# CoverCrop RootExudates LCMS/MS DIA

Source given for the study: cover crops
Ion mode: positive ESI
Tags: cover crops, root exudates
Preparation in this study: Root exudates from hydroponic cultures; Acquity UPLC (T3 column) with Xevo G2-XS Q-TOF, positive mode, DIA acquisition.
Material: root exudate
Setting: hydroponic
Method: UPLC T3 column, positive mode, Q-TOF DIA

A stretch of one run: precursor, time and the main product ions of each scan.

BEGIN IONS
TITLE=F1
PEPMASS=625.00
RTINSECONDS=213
539.268 25
506.331 26
471.355 22
433.205 50
407.188 40
395.233 19
394.230 98
289.163 17
287.111 37
255.064 31
223.087 44
195.092 24
191.071 42
188.071 17
187.051 16
184.074 16
181.076 31
156.080 22
154.066 16
146.060 28
144.081 25
143.073 25
135.080 18
134.061 21
132.046 22
131.061 19
130.063 31
128.050 39
121.087 18
120.081 100
118.066 22
115.055 34
112.112 25
103.055 36
91.054 42
77.039 24
END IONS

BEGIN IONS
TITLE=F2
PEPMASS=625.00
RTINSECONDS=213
539.268 18
506.332 22
471.355 17
433.205 31
407.189 33
395.234 19
394.231 100
393.207 21
287.111 24
255.066 22
223.087 34
195.093 18
191.072 32
188.072 13
184.074 13
183.092 12
181.076 22
167.064 14
156.080 13
146.060 23
144.081 19
143.074 23
135.081 17
134.060 17
132.047 19
131.072 14
130.064 23
128.050 23
120.081 74
118.065 16
115.055 26
114.092 15
112.112 16
103.054 27
91.055 33
77.039 19
END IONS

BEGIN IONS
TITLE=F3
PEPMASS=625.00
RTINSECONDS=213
539.269 15
506.332 19
471.355 15
433.206 16
407.189 26
395.234 19
394.231 100
393.209 28
287.111 16
255.065 16
223.088 23
195.093 12
191.071 25
188.071 10
184.075 10
181.076 12
167.063 12
156.080 9
146.061 16
144.080 14
143.074 18
135.081 14
134.060 18
132.045 13
130.065 14
128.052 24
121.086 9
120.081 58
118.065 11
115.055 20
114.092 14
112.112 14
107.050 10
103.055 21
91.054 26
77.039 14
END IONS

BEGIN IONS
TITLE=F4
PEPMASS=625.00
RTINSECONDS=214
539.267 12
506.332 20
495.235 9
471.355 15
433.205 9
407.189 28
395.234 19
394.231 100
393.210 42
287.111 12
255.066 15
223.088 16
191.071 24
184.074 10
181.075 10
167.062 10
146.061 16
144.080 12
143.074 15
135.081 12
134.060 25
132.046 13
131.060 9
130.065 15
128.052 26
121.086 11
120.081 58
118.065 11
116.053 10
115.055 18
114.092 13
112.112 13
107.050 11
103.054 19
91.055 25
77.039 15
END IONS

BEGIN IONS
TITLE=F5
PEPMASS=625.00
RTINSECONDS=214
539.269 13
506.332 27
495.235 14
471.354 17
407.189 37
395.234 17
394.229 100
393.209 77
255.066 17
223.087 12
191.071 25
187.051 12
184.074 15
167.063 13
147.047 10
146.060 16
144.081 10
143.074 12
135.081 13
134.060 34
132.046 16
131.059 12
130.065 13
128.052 26
121.088 13
120.081 64
118.066 14
116.052 10
115.054 17
114.092 12
112.112 15
107.049 15
104.107 10
103.054 24
91.055 28
77.039 17
END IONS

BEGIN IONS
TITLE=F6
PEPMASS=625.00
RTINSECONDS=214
539.268 10
506.331 23
495.235 11
471.355 11
409.181 8
407.189 32
395.231 12
394.228 69
393.210 100
255.066 14
191.072 21
188.070 9
187.051 12
184.074 13
167.061 8
152.069 7
147.045 7
146.060 13
135.082 8
134.060 25
132.046 16
131.061 15
130.067 9
128.052 21
121.088 11
120.081 56
118.065 12
116.051 10
115.055 13
112.113 13
107.050 12
104.107 9
103.054 19
91.054 23
79.055 7
77.039 14
END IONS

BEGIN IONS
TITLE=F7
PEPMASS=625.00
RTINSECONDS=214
539.268 6
506.332 18
495.235 5
471.354 6
409.182 8
407.189 24
395.228 8
394.225 46
393.209 100
324.232 5
255.066 11
191.071 16
188.070 6
187.051 9
184.074 10
167.062 6
163.077 5
147.046 5
146.060 10
134.060 11
132.046 14
131.060 11
130.067 5
128.051 15
121.086 7
120.081 38
118.066 8
115.054 8
112.112 8
107.050 6
105.034 6
104.107 7
103.054 14
91.055 17
79.055 5
77.039 10
END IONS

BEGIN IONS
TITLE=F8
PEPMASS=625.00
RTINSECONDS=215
539.267 4
506.331 14
471.355 5
409.183 7
407.189 17
395.227 6
394.223 38
393.209 100
255.066 8
233.028 4
191.071 15
188.071 5
187.050 8
184.074 8
167.061 5
163.077 4
147.045 4
146.060 7
134.060 5
133.087 5
132.046 14
131.060 11
130.064 6
128.050 12
121.087 6
120.081 30
118.066 6
115.054 6
112.112 6
105.070 4
105.034 5
104.108 5
103.054 11
91.054 13
79.054 4
77.039 7
END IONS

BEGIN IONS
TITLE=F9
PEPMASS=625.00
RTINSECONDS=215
506.332 13
471.355 5
423.090 4
409.183 7
407.189 12
395.226 6
394.223 36
393.210 100
324.233 3
255.066 7
233.028 4
191.071 14
188.070 4
187.050 7
184.073 7
167.062 4
163.077 4
147.045 4
146.060 5
133.087 5
132.046 11
131.060 9
130.065 4
128.051 9
121.088 4
120.081 23
118.065 5
115.055 6
112.112 5
105.070 4
105.034 5
104.107 4
103.054 9
91.055 12
79.055 4
77.039 7
END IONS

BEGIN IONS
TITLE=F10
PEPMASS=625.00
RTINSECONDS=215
507.335 4
506.331 14
471.354 7
423.089 4
409.182 6
407.188 10
395.227 7
394.224 39
393.210 100
324.233 4
270.076 5
255.066 6
233.027 4
191.071 14
188.071 3
187.051 5
184.074 7
167.062 4
163.076 4
147.046 4
146.060 5
133.087 4
132.047 8
131.060 6
128.052 8
121.087 4
120.081 18
118.065 3
115.054 5
112.113 4
105.034 4
104.107 4
103.054 7
91.055 11
79.055 3
77.039 5
END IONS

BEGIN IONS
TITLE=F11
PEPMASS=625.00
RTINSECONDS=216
507.334 4
506.331 17
471.355 6
409.183 7
408.157 4
407.189 9
395.228 7
394.224 40
393.209 100
324.234 4
270.077 9
255.065 6
228.160 3
191.071 11
187.050 3
184.074 6
167.063 5
163.076 3
147.045 4
146.061 4
133.087 5
132.048 6
131.085 3
131.058 5
128.051 6
121.086 4
120.081 17
118.066 3
115.054 5
114.092 3
112.112 4
105.070 3
104.107 4
103.054 7
91.054 10
77.039 5
END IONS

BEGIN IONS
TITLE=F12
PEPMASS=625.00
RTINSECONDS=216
507.335 4
506.332 16
471.354 6
409.181 7
408.158 5
407.189 8
395.225 6
394.224 37
393.410 3
393.210 100
324.234 4
270.077 12
255.066 6
191.071 9
184.074 6
167.062 5
147.045 4
146.060 4
133.086 5
132.047 4
131.085 3
131.058 3
128.052 6
121.089 3
120.081 17
118.066 3
115.054 5
112.113 3
104.107 4
103.054 6
91.055 10
77.039 4
END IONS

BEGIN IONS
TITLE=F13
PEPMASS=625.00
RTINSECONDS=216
507.334 3
506.331 13
471.354 4
409.181 7
408.157 5
407.189 7
395.223 5
394.222 32
393.410 3
393.209 100
324.234 3
270.077 15
255.066 5
191.071 7
184.073 6
167.062 4
146.060 4
133.086 5
131.085 4
128.050 6
120.081 17
118.066 4
115.055 5
112.112 3
104.107 4
103.054 6
91.055 10
89.060 3
77.039 4
END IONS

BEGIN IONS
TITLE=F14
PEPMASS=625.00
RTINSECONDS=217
506.331 12
471.355 3
409.181 7
408.159 4
407.189 8
395.221 4
394.219 27
393.410 3
393.210 100
271.079 3
270.076 17
255.065 5
191.071 7
184.074 6
167.062 4
146.060 4
133.086 4
131.084 4
128.051 8
120.081 19
118.065 4
115.054 5
112.112 3
104.107 4
103.054 7
91.054 9
77.039 4
END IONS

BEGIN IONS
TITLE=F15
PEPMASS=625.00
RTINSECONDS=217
575.353 5
507.335 3
506.332 14
471.354 3
409.183 6
407.189 8
395.222 4
394.219 25
393.411 3
393.210 100
271.080 4
270.077 20
255.066 5
191.071 7
188.071 4
184.074 6
146.060 6
133.086 4
131.086 4
128.051 11
121.085 3
120.081 26
118.066 5
115.054 5
112.113 3
104.107 4
103.054 10
91.054 9
77.039 5
END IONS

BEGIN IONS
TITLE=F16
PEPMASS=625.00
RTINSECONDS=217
575.352 7
553.372 4
507.334 4
506.331 16
409.183 6
407.188 8
395.223 5
394.220 27
393.410 3
393.209 100
271.079 4
270.077 23
255.065 5
206.082 3
202.055 4
191.071 7
188.071 5
184.074 8
146.060 8
133.087 4
131.085 4
128.051 15
121.084 4
120.081 33
118.065 7
115.054 6
112.112 3
104.108 5
103.054 13
91.054 10
77.039 7
END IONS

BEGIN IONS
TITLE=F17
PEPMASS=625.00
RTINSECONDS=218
575.353 9
553.371 4
507.334 4
506.332 15
409.183 6
407.189 8
395.226 5
394.222 33
393.410 3
393.209 100
271.079 4
270.077 24
255.065 5
206.081 3
202.054 4
191.071 7
188.071 5
184.073 10
146.060 8
133.087 4
131.085 3
128.051 16
121.085 3
120.081 35
118.065 7
115.054 6
112.113 3
105.070 3
104.108 6
103.054 13
91.055 10
77.039 6
END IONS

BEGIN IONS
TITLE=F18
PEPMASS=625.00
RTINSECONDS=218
575.353 8
553.371 4
506.332 8
428.204 4
409.183 6
407.189 10
395.226 6
394.223 35
393.410 4
393.210 100
271.079 4
270.077 19
255.065 4
191.071 6
188.071 3
184.073 12
146.060 5
133.086 4
128.051 11
120.081 23
118.066 5
115.055 4
104.107 6
103.054 9
91.055 8
77.039 4
END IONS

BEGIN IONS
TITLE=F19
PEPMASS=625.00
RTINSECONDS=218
575.353 8
553.372 4
506.331 5
428.204 4
409.183 8
407.189 13
395.238 4
394.228 19
394.208 7
393.209 100
349.183 3
271.079 4
270.076 19
255.065 4
191.071 5
184.074 13
146.060 3
133.087 6
128.052 7
120.081 15
115.054 4
104.107 7
103.054 6
91.054 7
89.060 4
77.039 3
END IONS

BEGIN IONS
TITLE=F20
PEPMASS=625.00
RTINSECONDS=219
575.352 6
409.183 7
407.189 10
394.218 17
393.209 100
271.079 3
270.076 17
191.071 5
184.073 7
133.086 5
128.055 3
120.081 6
104.107 5
91.054 4
89.060 4
END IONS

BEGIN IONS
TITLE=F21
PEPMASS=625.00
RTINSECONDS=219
575.352 5
409.183 6
407.188 7
394.216 17
393.209 100
271.079 4
270.076 22
191.071 5
184.073 4
133.086 4
104.107 4
91.054 4
END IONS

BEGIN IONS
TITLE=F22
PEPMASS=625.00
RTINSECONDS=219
575.353 7
553.370 4
423.091 3
409.183 6
407.189 7
394.215 19
393.410 4
393.210 100
271.080 8
270.076 43
255.066 3
233.027 4
191.071 11
184.073 4
149.097 3
133.087 4
131.085 5
120.081 3
115.054 4
105.070 3
104.107 5
91.054 7
END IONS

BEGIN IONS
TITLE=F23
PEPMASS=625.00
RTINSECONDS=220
576.356 4
575.352 15
563.136 8
553.370 11
506.331 5
471.354 4
423.090 8
409.183 7
407.188 7
394.214 18
393.209 100
271.080 13
270.076 77
255.066 6
233.027 9
191.071 28
184.073 4
163.076 7
149.096 5
148.051 5
145.101 4
133.087 5
132.057 4
131.085 9
130.066 4
129.069 4
128.062 5
120.081 5
115.054 9
112.112 4
107.050 4
105.070 6
104.107 6
91.054 14
79.055 4
77.039 6
END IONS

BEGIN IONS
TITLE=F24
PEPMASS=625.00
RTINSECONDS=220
576.356 12
575.353 40
563.138 21
554.374 8
553.371 29
506.331 11
423.091 16
394.213 15
393.208 82
271.079 18
270.076 100
255.066 13
233.027 20
192.073 7
191.071 58
163.076 14
149.096 9
148.052 11
132.056 7
131.085 14
130.066 9
129.069 7
128.064 8
127.042 9
120.081 9
119.050 7
117.067 6
115.055 16
112.112 8
107.050 7
105.070 10
104.107 7
103.054 8
91.055 26
79.054 7
77.039 9
END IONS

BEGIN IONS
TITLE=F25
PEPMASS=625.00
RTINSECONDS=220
583.293 11
576.355 29
575.353 100
563.137 29
554.375 19
553.371 70
506.331 21
423.091 27
393.209 32
393.191 25
271.079 16
270.076 88
255.066 27
233.027 32
227.074 11
192.073 10
191.071 89
163.076 21
149.097 12
148.053 18
147.045 11
132.057 12
131.085 17
130.064 16
129.069 11
128.063 15
127.042 13
120.081 16
119.049 12
115.054 22
112.112 14
105.070 15
103.054 11
91.054 39
79.055 11
77.039 15
END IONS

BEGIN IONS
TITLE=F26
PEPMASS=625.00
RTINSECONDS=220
583.294 11
576.355 28
575.353 100
563.137 16
554.373 17
553.371 64
506.331 22
423.090 21
393.211 10
393.174 13
313.095 11
287.110 9
270.077 40
255.066 31
233.027 30
227.073 13
212.059 9
192.073 9
191.071 76
180.102 9
163.076 18
159.090 11
148.051 13
147.045 9
132.056 10
131.085 12
130.064 17
128.063 11
120.081 17
119.050 10
115.054 18
112.112 12
105.070 11
103.054 10
91.054 30
77.039 12
END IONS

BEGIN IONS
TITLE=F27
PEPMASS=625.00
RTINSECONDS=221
583.293 15
576.356 27
575.353 100
554.374 16
553.371 52
506.331 29
423.090 22
393.177 14
359.122 11
313.095 12
289.163 11
287.112 11
270.077 21
255.066 57
233.027 30
227.074 23
212.057 12
191.071 74
185.069 14
184.074 12
181.066 13
163.076 19
159.091 16
148.053 15
131.085 12
130.064 21
130.051 12
128.063 17
120.081 24
119.050 11
115.054 20
112.113 15
105.070 12
103.054 12
91.054 31
77.039 13
END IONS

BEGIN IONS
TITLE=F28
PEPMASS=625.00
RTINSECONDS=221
583.293 17
576.356 18
575.353 68
553.371 33
506.331 42
493.299 15
477.231 14
423.090 16
359.122 18
289.163 17
287.111 12
256.069 16
255.066 100
233.027 21
227.073 38
212.055 12
199.076 12
191.071 63
186.091 12
185.068 16
184.074 12
181.066 22
163.076 15
159.089 21
157.067 13
153.069 13
152.065 13
130.060 40
128.063 17
120.081 32
115.054 23
112.112 17
105.070 12
103.054 13
91.054 31
77.039 13
END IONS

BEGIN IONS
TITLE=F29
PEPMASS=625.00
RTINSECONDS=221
583.294 13
575.354 27
553.372 11
507.334 13
506.332 57
493.300 16
477.231 13
359.122 13
301.125 14
289.163 19
287.111 10
256.069 17
255.066 100
253.051 11
233.027 12
227.073 36
215.071 10
199.077 13
191.072 36
186.091 9
185.069 15
184.074 11
181.066 21
159.090 19
157.067 13
153.069 11
152.063 13
132.081 10
130.060 38
128.062 15
120.081 24
115.055 19
112.112 12
103.054 9
91.054 22
77.039 10
END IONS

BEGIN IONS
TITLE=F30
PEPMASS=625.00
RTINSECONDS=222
583.293 12
575.353 11
507.335 21
506.331 85
493.299 14
477.231 16
359.123 9
303.141 9
301.125 16
289.162 19
287.111 11
256.069 16
255.065 100
253.050 14
227.074 38
199.077 12
191.072 27
186.089 9
185.068 18
184.073 11
181.066 21
159.091 25
157.067 14
153.069 13
152.062 12
149.024 10
132.081 13
130.063 30
130.053 10
129.069 10
128.062 15
120.081 21
115.054 19
112.112 15
105.070 10
91.054 20
END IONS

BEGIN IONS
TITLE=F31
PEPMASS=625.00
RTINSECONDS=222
583.293 14
507.334 24
506.331 100
493.300 13
477.231 20
303.141 14
301.126 17
289.163 19
287.111 16
256.070 13
255.066 85
253.051 15
227.074 38
199.077 11
191.072 25
185.070 20
184.074 12
181.066 19
170.061 10
167.062 8
159.091 31
157.069 16
153.070 10
152.063 10
149.024 10
132.081 16
130.064 40
129.069 9
128.062 15
120.081 19
115.054 23
112.113 17
105.070 10
103.054 9
91.054 23
77.039 11
END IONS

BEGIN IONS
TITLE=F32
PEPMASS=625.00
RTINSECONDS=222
583.293 17
507.334 24
506.331 100
493.299 13
477.231 29
303.141 19
301.126 13
289.162 17
287.110 25
256.069 10
255.066 66
253.050 16
227.076 35
191.073 28
188.072 11
185.071 24
184.075 17
181.067 16
170.061 14
167.062 11
159.091 42
149.023 12
146.060 10
142.066 12
132.081 23
130.064 55
129.068 10
128.062 16
123.082 13
120.081 18
115.054 27
112.112 21
105.070 11
103.054 11
91.054 26
77.039 12
END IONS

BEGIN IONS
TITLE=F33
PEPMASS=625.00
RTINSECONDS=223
583.293 25
507.335 22
506.330 100
493.300 21
477.231 44
303.141 26
289.163 19
287.111 44
279.094 16
255.067 50
253.051 18
245.094 16
241.075 16
227.080 43
191.073 40
188.072 17
185.071 37
184.075 28
170.061 24
167.062 18
159.092 68
157.071 17
156.078 17
146.061 17
142.065 18
136.076 16
132.081 40
130.065 88
128.064 20
126.055 16
120.081 26
115.055 42
112.112 38
103.055 17
91.054 41
77.039 20
END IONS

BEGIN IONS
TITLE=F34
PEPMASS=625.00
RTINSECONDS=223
583.293 27
506.330 70
493.299 27
491.164 21
477.231 55
347.168 18
303.142 19
287.111 48
279.094 18
255.066 30
245.093 19
241.071 21
227.081 43
191.073 45
188.072 22
185.071 45
184.075 34
170.061 29
167.063 22
159.091 82
156.078 18
146.061 20
142.065 21
135.082 19
132.081 45
130.065 100
123.081 19
120.081 30
118.065 18
117.059 17
115.054 46
112.112 47
105.070 21
103.054 19
91.055 45
77.039 24
END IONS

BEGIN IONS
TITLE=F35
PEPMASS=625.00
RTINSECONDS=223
583.294 28
506.330 52
493.300 32
491.165 43
477.231 60
347.169 18
307.129 22
289.161 19
287.111 38
255.068 19
245.093 20
241.074 28
227.081 41
191.075 52
188.072 23
185.072 48
184.075 32
170.061 30
167.063 24
159.092 85
156.078 20
146.060 19
142.066 23
135.082 18
132.081 45
130.065 100
128.063 22
126.055 19
120.081 27
118.065 17
115.055 48
112.112 42
105.070 18
103.054 20
91.054 42
77.039 20
END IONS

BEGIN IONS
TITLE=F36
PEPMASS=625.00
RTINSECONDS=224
583.293 25
506.330 61
493.299 28
491.166 50
477.230 51
347.169 17
319.172 17
307.129 27
289.162 20
287.112 24
245.092 21
241.072 27
227.082 38
191.075 56
188.072 23
185.072 55
184.075 34
170.061 30
167.061 25
159.092 84
156.079 23
146.061 18
142.064 22
135.082 20
132.081 48
130.065 100
126.055 22
120.081 27
118.065 18
117.059 22
115.054 48
112.112 44
105.070 19
103.055 19
91.054 48
77.039 22
END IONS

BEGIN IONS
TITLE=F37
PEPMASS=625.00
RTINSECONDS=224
583.294 23
507.334 26
506.330 100
493.300 25
491.164 43
477.230 49
347.168 19
307.128 21
289.162 18
245.093 19
241.073 18
227.082 38
191.075 50
188.071 23
185.072 56
184.075 32
170.061 30
167.061 24
159.091 85
156.078 18
149.024 18
146.060 19
142.065 25
135.082 20
132.081 45
130.064 98
126.055 21
120.081 23
118.066 19
117.058 18
115.054 48
112.112 40
105.070 17
103.055 17
91.055 46
77.039 20
END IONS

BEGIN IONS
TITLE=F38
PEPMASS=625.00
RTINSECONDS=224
583.293 19
507.332 25
506.331 100
493.300 17
491.165 23
477.230 42
347.167 19
307.128 13
279.094 13
245.093 15
231.079 14
227.081 29
191.074 34
188.071 15
185.071 46
184.074 27
170.060 23
167.063 19
159.091 66
156.077 16
149.024 13
147.045 15
146.061 15
142.066 21
135.081 15
132.081 37
130.065 81
126.055 19
120.081 18
118.065 15
115.054 38
112.112 28
104.108 14
103.055 14
91.054 37
77.039 15
END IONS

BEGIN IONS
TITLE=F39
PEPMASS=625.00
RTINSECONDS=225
583.292 20
507.333 23
506.331 100
477.230 57
347.167 25
279.095 15
245.091 17
227.082 37
191.073 38
188.072 21
185.072 59
184.074 32
180.102 17
170.061 26
167.062 23
159.092 84
156.079 21
149.024 21
147.045 17
146.060 19
142.065 23
136.077 19
135.081 16
132.081 46
130.065 99
126.055 27
123.083 17
120.082 24
118.065 19
117.058 17
115.054 45
112.112 36
103.054 17
100.112 15
91.054 43
77.039 17
END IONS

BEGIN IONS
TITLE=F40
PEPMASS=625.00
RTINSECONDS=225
583.293 19
506.331 59
477.231 63
451.215 18
347.168 26
319.174 18
245.093 19
227.082 36
200.072 17
191.072 29
188.072 23
185.071 50
184.075 35
180.102 15
170.061 29
167.063 25
159.091 80
156.077 16
149.024 20
147.045 17
146.061 19
142.066 23
136.076 17
135.083 18
132.081 47
130.065 100
128.064 17
126.055 32
123.083 17
120.081 20
118.065 19
115.054 43
112.112 34
104.108 15
91.054 40
77.039 16
END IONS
